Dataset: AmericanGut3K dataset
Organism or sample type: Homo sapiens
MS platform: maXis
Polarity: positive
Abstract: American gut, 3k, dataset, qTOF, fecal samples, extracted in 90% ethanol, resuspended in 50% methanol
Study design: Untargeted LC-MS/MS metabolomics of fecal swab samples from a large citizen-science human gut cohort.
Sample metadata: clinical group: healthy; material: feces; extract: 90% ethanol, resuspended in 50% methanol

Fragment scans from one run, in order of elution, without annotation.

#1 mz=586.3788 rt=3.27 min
m=577.3757 h=100, m=577.8762 h=56, m=323.7019 h=38, m=586.3804 h=34, m=322.2149 h=31, m=578.3813 h=24, m=364.7409 h=19, m=255.1574 h=17, m=322.7155 h=16, m=379.2390 h=15, m=268.1697 h=13, m=242.1536 h=12, m=310.6932 h=12, m=287.1770 h=11

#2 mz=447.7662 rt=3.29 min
m=89.0596 h=100, m=133.0840 h=93, m=188.1042 h=41, m=439.2499 h=34, m=210.1145 h=32, m=166.0919 h=23, m=439.7567 h=22, m=155.0984 h=18, m=428.2609 h=17, m=144.0768 h=15, m=177.1114 h=15, m=87.0459 h=14, m=254.1453 h=13, m=221.1393 h=11

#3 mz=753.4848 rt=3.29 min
m=753.4854 h=100, m=743.9781 h=57, m=744.4789 h=57, m=366.2285 h=38, m=446.2932 h=27, m=353.2179 h=26, m=261.1598 h=24, m=744.9807 h=23, m=379.2379 h=22, m=434.7703 h=22, m=446.7922 h=17, m=488.8165 h=17, m=392.2471 h=16, m=421.7641 h=16

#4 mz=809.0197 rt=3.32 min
m=809.0193 h=100, m=800.0125 h=70, m=799.5095 h=51, m=421.7621 h=36, m=501.8238 h=34, m=800.5162 h=32, m=434.7766 h=31, m=366.2298 h=30, m=255.1587 h=27, m=353.2176 h=25, m=297.6862 h=24, m=150.0925 h=20, m=379.2339 h=20, m=502.3251 h=18

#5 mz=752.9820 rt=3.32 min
m=752.9834 h=100, m=744.4803 h=51, m=743.9771 h=40, m=744.9779 h=33, m=255.1600 h=30, m=434.7668 h=26, m=310.6951 h=24, m=268.1683 h=21, m=446.2923 h=19, m=446.7935 h=19, m=336.7080 h=19, m=261.1603 h=19, m=176.1046 h=18, m=379.2344 h=18

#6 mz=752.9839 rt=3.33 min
m=752.9839 h=100, m=743.9814 h=56, m=744.4816 h=51, m=446.2924 h=45, m=366.2289 h=38, m=310.6961 h=32, m=744.9769 h=30, m=255.1619 h=26, m=488.8235 h=26, m=421.7629 h=24, m=379.2341 h=23, m=353.2239 h=23, m=323.7033 h=21, m=268.1670 h=20

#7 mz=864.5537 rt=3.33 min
m=864.5518 h=100, m=855.0454 h=71, m=310.6927 h=53, m=855.5441 h=51, m=323.7017 h=48, m=557.3593 h=45, m=336.7148 h=42, m=235.1450 h=42, m=366.2288 h=35, m=379.2367 h=33, m=856.0521 h=33, m=176.1078 h=32, m=392.2427 h=30, m=860.5298 h=30

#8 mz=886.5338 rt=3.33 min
m=886.5380 h=100, m=883.5303 h=56, m=884.0196 h=46, m=883.0278 h=42, m=884.5320 h=10, m=875.0344 h=7, m=875.5468 h=6, m=876.0668 h=5, m=390.7338 h=5, m=883.4441 h=5, m=716.4258 h=4, m=875.0864 h=4, m=867.5566 h=4, m=877.0717 h=3

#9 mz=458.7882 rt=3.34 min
m=133.0852 h=100, m=89.0594 h=87, m=177.1105 h=58, m=221.1368 h=57, m=457.2320 h=37, m=199.1252 h=27, m=155.0993 h=27, m=243.1527 h=21, m=188.1030 h=21, m=450.2772 h=16, m=232.1321 h=15, m=144.0764 h=12, m=166.0890 h=11, m=353.2178 h=10

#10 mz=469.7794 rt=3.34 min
m=133.0850 h=100, m=89.0596 h=90, m=461.2682 h=65, m=188.1032 h=56, m=177.1119 h=41, m=166.0898 h=30, m=232.1280 h=30, m=450.2747 h=26, m=458.7897 h=22, m=461.7690 h=19, m=243.1502 h=16, m=221.1351 h=14, m=276.1552 h=14, m=210.1155 h=14

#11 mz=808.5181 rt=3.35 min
m=808.5174 h=100, m=800.0142 h=64, m=799.5172 h=43, m=310.6939 h=40, m=800.5194 h=25, m=501.8202 h=24, m=336.7119 h=23, m=502.3311 h=23, m=323.7006 h=22, m=379.2339 h=20, m=366.2279 h=20, m=242.1521 h=19, m=447.7730 h=17, m=268.1693 h=16

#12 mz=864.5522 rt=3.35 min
m=864.5552 h=100, m=855.0458 h=57, m=855.5528 h=43, m=323.7019 h=43, m=255.1604 h=32, m=557.3660 h=30, m=434.7716 h=28, m=310.6917 h=24, m=176.1067 h=24, m=405.2547 h=23, m=856.0598 h=22, m=812.5188 h=21, m=514.8320 h=20, m=558.8571 h=20
